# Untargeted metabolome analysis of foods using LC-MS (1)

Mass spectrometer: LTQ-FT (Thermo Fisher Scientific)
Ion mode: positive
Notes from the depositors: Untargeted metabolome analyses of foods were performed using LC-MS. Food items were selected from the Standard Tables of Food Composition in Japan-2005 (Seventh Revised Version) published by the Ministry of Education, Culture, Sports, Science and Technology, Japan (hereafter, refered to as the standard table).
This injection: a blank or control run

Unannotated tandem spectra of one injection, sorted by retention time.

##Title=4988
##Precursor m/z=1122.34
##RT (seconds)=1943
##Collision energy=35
m/e;abundance
990.04;100
1122.07;57
778.00;27
878.13;24
969.81;22
991.06;18
878.96;14
890.05;12
666.89;11
766.03;7
791.37;7
876.15;7
767.77;7
537.32;6

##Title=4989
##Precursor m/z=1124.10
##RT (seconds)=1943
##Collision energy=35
m/e;abundance
872.89;100
975.14;87
1106.44;79

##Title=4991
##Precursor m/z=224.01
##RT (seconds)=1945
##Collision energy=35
m/e;abundance
182.88;100
207.23;27
58.43;2

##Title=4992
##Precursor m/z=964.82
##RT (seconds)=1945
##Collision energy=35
m/e;abundance
946.61;100

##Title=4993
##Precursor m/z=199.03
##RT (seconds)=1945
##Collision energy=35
m/e;abundance
157.93;100
181.00;69
107.03;57
96.88;30
100.17;18
125.27;17
68.77;16
98.12;14
116.91;13
82.85;12
160.86;12
84.09;11
128.14;11
67.04;10

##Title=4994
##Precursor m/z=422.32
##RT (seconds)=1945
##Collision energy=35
m/e;abundance
390.93;100
378.08;34
403.82;30
346.07;20
404.80;20
376.09;11

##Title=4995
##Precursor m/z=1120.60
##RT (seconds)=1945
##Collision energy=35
m/e;abundance
990.27;100
839.93;56
779.16;39
778.31;36
948.13;23
878.47;12

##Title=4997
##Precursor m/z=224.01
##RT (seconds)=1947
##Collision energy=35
m/e;abundance
182.93;100
207.09;25
202.96;13
179.86;6
193.09;6
197.01;5
200.68;3
221.78;3
201.48;2
177.93;2
165.20;2
208.17;1

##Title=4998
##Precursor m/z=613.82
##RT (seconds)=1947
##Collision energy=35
m/e;abundance
596.09;100
567.91;48
522.29;41
559.99;28

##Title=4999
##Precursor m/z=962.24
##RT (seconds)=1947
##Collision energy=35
m/e;abundance
784.92;100
569.38;85

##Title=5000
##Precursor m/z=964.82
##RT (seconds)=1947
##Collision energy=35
m/e;abundance
928.75;100
914.31;34
534.61;21
846.12;16

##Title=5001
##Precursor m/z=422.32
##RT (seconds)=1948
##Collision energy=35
m/e;abundance
390.96;100
380.91;42
365.69;17
360.07;17
384.46;14
278.91;12

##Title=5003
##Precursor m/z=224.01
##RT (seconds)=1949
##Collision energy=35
m/e;abundance
182.87;100
207.07;48
207.95;8
200.95;7
206.03;6
139.18;4
180.01;3
177.11;3
196.15;2
192.82;2

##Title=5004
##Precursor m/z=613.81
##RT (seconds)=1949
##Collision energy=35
m/e;abundance
586.29;100
573.08;67
567.05;44
428.48;36

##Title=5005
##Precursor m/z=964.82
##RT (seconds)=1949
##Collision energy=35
m/e;abundance
414.60;100
916.36;79
908.86;60
341.02;51

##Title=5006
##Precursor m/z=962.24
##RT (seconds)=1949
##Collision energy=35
m/e;abundance
944.03;100
926.70;88
526.41;72

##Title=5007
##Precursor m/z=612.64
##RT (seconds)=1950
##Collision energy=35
m/e;abundance
423.74;100
558.92;83
603.82;54
184.26;20

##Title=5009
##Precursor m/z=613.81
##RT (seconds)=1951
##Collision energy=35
m/e;abundance
554.96;100
597.08;63
390.76;54
405.58;40
516.07;38

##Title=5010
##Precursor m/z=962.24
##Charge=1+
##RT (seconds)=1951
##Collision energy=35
m/e;abundance
819.19;100
962.47;46
826.89;21
930.67;17
453.09;10
775.64;7

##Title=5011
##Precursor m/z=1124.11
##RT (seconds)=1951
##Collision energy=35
m/e;abundance
1012.57;100

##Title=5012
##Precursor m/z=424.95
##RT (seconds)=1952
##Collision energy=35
m/e;abundance
383.79;100
416.37;96
407.66;83
323.13;44
232.95;29
379.18;27
302.21;20

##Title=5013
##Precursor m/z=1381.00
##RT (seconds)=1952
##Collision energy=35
m/e;abundance
992.78;100
874.18;65
1140.30;55

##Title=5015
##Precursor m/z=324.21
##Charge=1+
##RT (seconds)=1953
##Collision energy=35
m/e;abundance
268.14;100
212.13;2

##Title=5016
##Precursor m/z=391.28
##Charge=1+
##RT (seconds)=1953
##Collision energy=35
m/e;abundance
149.08;100
279.92;70
149.76;57
361.14;37
374.21;37
261.65;19

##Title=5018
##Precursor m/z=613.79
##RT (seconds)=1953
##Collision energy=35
m/e;abundance
533.59;100

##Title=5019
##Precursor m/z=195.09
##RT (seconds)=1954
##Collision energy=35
m/e;abundance
138.06;100
153.73;23
132.84;14

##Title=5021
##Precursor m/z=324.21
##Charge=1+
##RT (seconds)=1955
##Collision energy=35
m/e;abundance
268.13;100
212.03;2

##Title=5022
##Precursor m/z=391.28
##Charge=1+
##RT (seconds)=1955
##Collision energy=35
m/e;abundance
149.98;100
280.03;89
148.92;85
166.92;39
261.54;32
279.24;24
383.28;22
272.97;19
374.09;14
262.22;9
350.97;8
356.06;7
347.36;6
265.56;5

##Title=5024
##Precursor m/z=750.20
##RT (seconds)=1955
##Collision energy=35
m/e;abundance
599.57;100
677.84;50
643.86;42

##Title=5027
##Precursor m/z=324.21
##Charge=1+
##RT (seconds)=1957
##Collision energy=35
m/e;abundance
268.24;100
212.13;2

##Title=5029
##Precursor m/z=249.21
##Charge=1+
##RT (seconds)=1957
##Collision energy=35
m/e;abundance
172.97;100
231.22;15
237.31;9
116.95;8
114.92;8
100.91;8
208.03;7
174.98;7
202.72;5
133.31;4
220.86;4
114.28;4
170.89;4
213.01;3

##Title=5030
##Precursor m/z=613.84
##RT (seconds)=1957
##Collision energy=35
m/e;abundance
484.64;100
592.99;98
477.81;52

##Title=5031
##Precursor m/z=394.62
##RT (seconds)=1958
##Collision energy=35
m/e;abundance
353.77;100
152.11;48
338.81;45
281.08;44
149.46;32
282.19;24
241.30;19
359.12;13

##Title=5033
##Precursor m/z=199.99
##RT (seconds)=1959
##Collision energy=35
m/e;abundance
158.94;100
121.01;10
85.98;9
176.85;8
129.18;8
96.19;6
111.78;5

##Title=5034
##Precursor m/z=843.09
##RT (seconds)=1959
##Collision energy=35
m/e;abundance
586.25;100
714.93;63
580.29;56

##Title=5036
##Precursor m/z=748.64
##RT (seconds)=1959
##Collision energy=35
m/e;abundance
727.03;100
704.63;38

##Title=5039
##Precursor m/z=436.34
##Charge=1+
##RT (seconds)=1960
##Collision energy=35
m/e;abundance
391.06;100
184.09;11
357.47;10
390.34;8

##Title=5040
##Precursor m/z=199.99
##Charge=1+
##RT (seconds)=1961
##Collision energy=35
m/e;abundance
158.72;100
108.23;3
182.09;3
68.87;2
122.26;2
164.59;1
107.05;1

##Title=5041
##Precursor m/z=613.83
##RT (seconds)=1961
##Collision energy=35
m/e;abundance
595.72;100
605.70;58
613.61;52
578.02;39
572.57;37
525.99;35
362.44;18
323.76;16

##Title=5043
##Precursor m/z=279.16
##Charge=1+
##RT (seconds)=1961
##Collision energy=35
m/e;abundance
204.83;100
148.99;30
251.52;19
261.10;14
167.10;13
179.25;6

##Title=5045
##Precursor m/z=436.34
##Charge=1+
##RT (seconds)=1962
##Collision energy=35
m/e;abundance
391.20;100
233.05;4
260.30;3

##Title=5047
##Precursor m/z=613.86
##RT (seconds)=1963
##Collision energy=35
m/e;abundance
466.99;100
601.22;85
609.50;75
567.07;66
596.01;50
613.77;21
568.09;12

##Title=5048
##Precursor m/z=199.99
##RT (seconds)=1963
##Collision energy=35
m/e;abundance
158.94;100
96.06;4
176.92;3
182.13;2
163.02;2
172.40;2
171.32;2
127.77;2
136.30;1

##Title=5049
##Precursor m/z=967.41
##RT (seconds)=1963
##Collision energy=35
m/e;abundance
274.03;100
901.63;53
904.58;52
822.59;19
930.89;17

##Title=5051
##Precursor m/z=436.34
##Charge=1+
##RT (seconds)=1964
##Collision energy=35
m/e;abundance
391.07;100
410.55;8
414.06;8
427.81;6
430.37;5
418.95;5
260.72;4
417.85;2
272.11;2
407.88;2
398.02;2
391.79;2
259.01;1
243.15;1

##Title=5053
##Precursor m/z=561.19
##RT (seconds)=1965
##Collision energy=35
m/e;abundance
304.83;100
396.72;71
557.33;53

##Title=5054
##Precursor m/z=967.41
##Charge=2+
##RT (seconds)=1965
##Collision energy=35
m/e;abundance
1876.59;100
1833.63;64
1928.67;47
1900.40;38
1640.45;34
1826.01;29
1929.75;28
1911.36;23
1902.29;21
1906.64;21
1901.67;16
1854.08;16
1753.33;15
1867.79;12

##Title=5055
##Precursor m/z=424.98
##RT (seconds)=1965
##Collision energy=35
m/e;abundance
393.24;100
401.03;58
380.30;50

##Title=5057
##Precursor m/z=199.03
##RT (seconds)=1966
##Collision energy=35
m/e;abundance
157.95;100
97.08;53
121.13;46
111.15;37
181.06;36
84.03;33
139.34;12
68.83;12
100.96;11

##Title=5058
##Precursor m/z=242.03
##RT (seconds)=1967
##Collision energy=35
m/e;abundance
200.91;100
223.96;10
213.85;9
210.53;7
221.93;6
196.43;6
96.74;6
233.83;5
108.97;5
135.06;4
141.31;4
139.82;3
146.99;2

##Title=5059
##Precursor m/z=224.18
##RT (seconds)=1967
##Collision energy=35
m/e;abundance
182.87;100
207.10;40
203.06;10
200.91;9
208.18;7
192.64;4
158.70;2
196.06;1

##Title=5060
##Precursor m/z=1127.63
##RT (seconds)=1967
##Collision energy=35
m/e;abundance
518.35;100
904.21;33
404.58;29

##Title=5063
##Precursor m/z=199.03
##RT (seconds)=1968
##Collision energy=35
m/e;abundance
157.96;100
126.02;91
122.17;50
162.93;37
138.65;34
127.85;22
180.21;16
70.04;15
93.04;7

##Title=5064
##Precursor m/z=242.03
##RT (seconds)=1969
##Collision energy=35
m/e;abundance
200.93;100
225.21;37
214.03;21

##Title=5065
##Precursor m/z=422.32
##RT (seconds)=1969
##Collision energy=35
m/e;abundance
391.01;100
247.03;13
358.14;9
308.27;7
393.42;6
128.22;6
235.26;5

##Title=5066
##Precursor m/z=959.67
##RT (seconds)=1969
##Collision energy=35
m/e;abundance
461.00;100

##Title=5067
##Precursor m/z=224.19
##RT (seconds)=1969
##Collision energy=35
m/e;abundance
182.91;100
207.09;78
178.11;11
208.03;10
200.71;9
203.73;8
192.91;7
188.21;2
218.04;2

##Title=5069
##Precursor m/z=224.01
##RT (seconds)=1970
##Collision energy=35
m/e;abundance
182.84;100
207.13;78
200.79;29
196.19;9
178.04;7
165.15;4
206.03;3
188.74;3
161.94;2

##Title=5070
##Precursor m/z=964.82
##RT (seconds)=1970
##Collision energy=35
m/e;abundance
946.73;100
951.53;68
912.33;68
875.51;64
911.52;64
932.69;62
808.24;41

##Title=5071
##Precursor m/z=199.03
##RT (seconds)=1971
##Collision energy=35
m/e;abundance
96.64;100
114.13;77
157.87;49
162.62;34
106.94;34
